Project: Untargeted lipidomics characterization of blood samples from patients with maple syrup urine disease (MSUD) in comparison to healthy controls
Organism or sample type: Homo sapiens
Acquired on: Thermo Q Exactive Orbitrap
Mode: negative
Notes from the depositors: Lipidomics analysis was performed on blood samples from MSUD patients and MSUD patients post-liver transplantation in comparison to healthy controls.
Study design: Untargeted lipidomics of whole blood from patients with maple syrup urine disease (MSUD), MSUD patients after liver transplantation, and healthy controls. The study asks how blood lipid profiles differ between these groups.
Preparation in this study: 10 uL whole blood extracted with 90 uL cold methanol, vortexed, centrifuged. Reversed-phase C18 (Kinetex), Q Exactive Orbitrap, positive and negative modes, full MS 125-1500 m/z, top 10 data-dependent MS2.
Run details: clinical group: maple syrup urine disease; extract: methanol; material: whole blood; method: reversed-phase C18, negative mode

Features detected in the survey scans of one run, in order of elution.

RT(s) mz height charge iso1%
3 241.1446 7.5e3 - -
3 162.0481 6.7e3 - -
3 206.1124 5.8e3 - -
4 226.1447 7.1e3 - -
4 255.1245 6.4e3 - -
5 282.9579 1.1e4 - -
5 270.2159 6.8e3 - -
5 221.1214 8.8e3 - -
5 152.0343 6.4e3 - -
5 260.9634 6.1e3 - -
6 141.0547 7.2e3 - -
6 141.0294 5.9e3 - -
6 311.2231 7.8e3 - -
6 133.0759 7.8e3 - -
6 251.1403 7.2e3 - -
7 202.0289 2.2e4 - -
7 213.0881 8.2e3 - -
7 132.0654 9.2e3 - -
7 268.1306 8.1e3 - -
7 190.0728 7.3e3 - -
7 130.0579 6.5e3 - -
8 293.2127 9.0e3 - -
8 214.0983 8.1e3 - -
8 242.1045 7.1e3 - -
8 194.1294 8.0e3 - -
8 248.0801 5.9e3 - -
9 204.0260 8.2e3 - -
9 271.9409 7.5e3 - -
9 214.1086 1.1e4 - -
9 291.1465 8.3e3 - -
9 219.0072 8.2e3 - -
9 135.0188 8.0e3 - -
12 127.0501 1.6e5 - -
14 277.0337 1.4e5 - -
14 131.0703 1.3e5 - -
15 478.9319 1.9e5 - -
15 444.0337 1.8e5 - -
15 341.1098 1.6e5 - -
16 546.9659 2.0e5 - -
16 576.9090 1.6e5 - -
16 368.8937 1.4e5 - -
16 486.8160 1.4e5 - -
16 478.9127 1.2e5 - -
16 562.9399 1.2e5 - -
16 316.9038 1.1e5 - -
16 483.9346 9.2e4 - -
16 414.8995 9.2e4 - -
17 728.7970 2.1e5 - -
17 458.9671 2.0e5 - -
17 278.9867 2.0e5 - -
17 624.8319 2.0e5 - -
17 646.7938 1.9e5 - -
17 592.8625 1.9e5 - -
17 158.9692 1.8e5 - -
17 466.8706 1.7e5 - -
17 900.7907 1.7e5 - -
17 648.7919 1.7e5 - -
17 984.7908 1.7e5 - -
17 712.8233 1.6e5 - -
17 526.8333 1.6e5 - -
17 902.7890 1.5e5 - -
17 894.8844 1.5e5 - -
17 360.9900 1.4e5 - -
17 722.8089 1.3e5 - -
17 730.7956 1.3e5 - -
17 828.7728 1.3e5 - -
17 414.8812 1.3e5 - -
17 306.9818 1.2e5 - -
17 564.8475 1.0e5 - -
17 438.9434 9.7e4 - -
17 634.9010 9.6e4 - -
17 610.8554 9.3e4 - -
17 196.9828 8.7e4 - -
17 422.9293 8.1e4 - -
17 482.8445 7.9e4 - -
19 1006.8367 2.1e5 - -
19 876.9120 2.1e5 - -
19 826.7744 2.0e5 - -
19 518.9096 2.0e5 - -
19 810.8026 2.0e5 - -
19 540.9129 2.0e5 - -
19 322.9556 1.9e5 - -
19 842.8309 1.9e5 - -
19 369.2285 1.8e5 - -
19 608.8351 1.8e5 - -
19 420.9329 1.8e5 - -
19 556.9441 1.7e5 - -
19 720.8091 1.7e5 - -
19 990.8627 1.6e5 - -
19 474.8837 1.6e5 - -
19 588.8347 1.6e5 - -
19 376.9065 1.6e5 - -
19 744.7712 1.5e5 - -
19 458.9098 1.5e5 - -
19 338.9296 1.4e5 - -
19 436.9065 1.4e5 - -
19 574.8588 1.3e5 - -
19 454.9185 1.2e5 - -
19 278.9291 1.1e5 - -
19 332.8779 1.1e5 - -
19 600.9136 9.4e4 - -
19 294.9031 8.4e4 - -
20 127.0000 1.6e5 - -
20 213.0852 1.2e5 - -
20 367.2127 1.0e5 - -
20 494.9568 6.4e4 - -
21 131.0813 1.9e5 - -
21 267.1239 1.4e5 - -
21 136.0391 1.1e5 - -
21 283.0287 9.7e4 - -
21 445.2447 5.7e4 - -
21 381.0060 5.6e4 - -
21 564.2583 4.9e4 - -
22 299.0024 1.1e5 - -
22 156.9844 8.9e4 - -
22 190.0979 7.7e4 - -
22 159.0666 4.1e4 - -
22 244.9080 9.3e4 - -
22 246.9051 8.5e4 - -
22 132.0555 7.8e4 - -
22 197.0926 7.2e4 - -
22 144.0655 5.6e4 - -
22 217.1090 4.6e4 - -
22 267.1142 3.7e4 - -
22 443.2289 3.6e4 - -
22 248.9022 3.4e4 - -
22 168.0769 3.3e4 - -
22 427.2337 2.9e4 - -
22 426.0226 2.7e4 - -
23 353.2336 1.0e5 - -
23 477.2708 6.6e4 - -
23 146.1005 3.6e4 - -
23 158.0601 2.4e4 - -
23 143.1065 1.3e5 - -
23 170.9011 3.1e4 - -
23 329.1760 2.8e4 - -
23 478.1986 1.1e5 1 25
23 329.1146 2.8e4 - -
23 419.2078 1.8e4 - -
24 421.2235 6.7e4 1 31
24 346.9933 4.9e4 - -
24 154.0863 3.9e4 - -
24 134.0347 3.8e4 - -
24 157.0511 3.2e4 - -
24 331.1916 2.5e4 - -
24 144.0556 2.3e4 - -
24 287.1507 1.8e4 - -
24 195.0770 1.6e4 - -
24 270.0032 7.5e4 - -
24 151.0502 6.3e4 - -
24 148.0505 6.1e4 - -
24 138.0549 4.2e4 - -
24 269.1509 4.1e4 - -
24 206.0930 3.5e4 - -
24 299.1403 2.8e4 - -
24 475.2552 2.7e4 - -
24 459.2605 2.5e4 - -
24 165.1024 2.3e4 - -
24 349.0055 2.3e4 - -
24 181.0710 2.1e4 - -
24 223.1086 2.0e4 - -
24 133.0508 1.7e4 - -
24 163.0607 1.6e4 - -
24 233.1041 1.6e4 - -
24 198.1130 1.4e4 - -
25 253.0984 3.6e4 - -
25 211.1335 3.4e4 - -
25 250.1198 3.1e4 - -
25 131.0352 2.2e4 - -
25 271.1090 7.3e4 - -
25 548.2636 2.8e4 - -
26 162.0551 1.3e5 - -
26 306.0675 1.8e4 - -
26 130.0497 1.7e4 - -
26 355.2494 1.4e4 - -
26 285.9896 1.3e4 - -
26 201.0152 1.2e4 - -
26 135.0439 3.9e4 - -
27 167.1068 5.3e4 - -
27 397.2056 3.5e4 - -
27 611.2515 1.6e4 - -
27 285.2074 1.4e4 - -
27 316.9789 9.6e3 - -
27 195.0504 2.3e4 - -
27 217.0295 2.2e4 - -
28 371.1903 3.1e4 - -
28 348.9983 3.1e4 - -
28 212.1289 1.4e4 - -
28 425.0811 1.2e4 - -
28 301.1665 1.2e4 - -
28 221.1544 1.2e4 - -
28 198.0879 1.1e4 - -
28 245.1506 1.1e4 - -
28 178.9593 1.1e4 - -
28 296.1618 9.3e3 - -
28 293.1761 6.7e4 1 18
28 132.8666 2.3e4 - -
28 269.0879 1.8e4 - -
28 136.8617 8.6e3 - -
29 389.2707 2.6e4 - -
